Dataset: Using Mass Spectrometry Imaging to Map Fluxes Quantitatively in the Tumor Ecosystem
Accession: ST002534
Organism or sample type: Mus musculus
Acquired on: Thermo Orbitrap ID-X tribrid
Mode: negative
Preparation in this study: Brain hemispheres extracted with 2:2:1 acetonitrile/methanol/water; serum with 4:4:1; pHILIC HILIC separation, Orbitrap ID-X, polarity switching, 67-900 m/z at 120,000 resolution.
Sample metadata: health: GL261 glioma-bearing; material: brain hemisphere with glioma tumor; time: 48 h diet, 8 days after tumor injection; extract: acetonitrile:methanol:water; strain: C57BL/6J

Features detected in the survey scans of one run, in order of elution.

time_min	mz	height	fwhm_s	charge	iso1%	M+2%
6.60	168.043	1.1e4	13	-	-	-
6.60	83.025	1.0e4	24	-	-	-
6.60	116.007	9.9e3	10	-	-	-
6.60	114.047	9.8e3	15	-	-	-
6.60	131.035	9.5e3	10	-	-	-
6.60	159.030	9.4e3	12	-	-	-
6.60	74.024	7.8e3	15	-	-	-
6.60	142.051	6.0e3	17	-	-	-
6.60	148.040	5.9e3	17	-	-	-
6.62	91.050	3.5e4	10	-	-	-
6.62	176.051	3.0e4	10	-	-	-
6.62	377.091	2.6e4	13	-	-	-
6.62	175.038	2.3e4	12	-	-	-
6.62	381.104	2.2e4	13	-	-	-
6.62	382.108	2.1e4	12	-	-	-
6.62	177.045	1.9e4	8	-	-	-
6.62	379.098	1.9e4	13	-	-	-
6.62	90.046	1.4e4	13	-	-	-
6.62	92.034	7.9e3	15	-	-	-
6.62	242.080	7.7e3	12	-	-	-
6.62	361.121	7.6e3	10	-	-	-
6.62	270.812	7.5e3	17	-	-	-
6.62	360.118	7.2e3	10	-	-	-
6.65	78.958	3.1e4	15	-	-	-
6.65	174.016	2.1e4	7	-	-	-
6.65	126.905	1.9e4	9	-	-	-
6.65	207.051	1.3e4	10	-	-	-
6.65	112.040	1.1e4	17	-	-	-
6.65	201.040	1.1e4	15	-	-	-
6.65	130.087	6.4e3	10	-	-	-
6.68	118.022	3.6e4	5	-	-	-
6.68	117.019	2.6e4	7	-	-	-
6.68	174.957	1.8e4	20	-	-	-
6.71	217.058	3.3e4	7	-	-	-
6.71	766.107	3.0e4	9	1	42	-
6.71	177.041	2.5e4	10	-	-	-
6.71	166.054	2.5e4	20	-	-	-
6.71	382.550	2.3e4	9	2	40	-
6.71	104.035	2.1e4	11	-	-	-
6.71	116.929	1.7e4	14	-	-	-
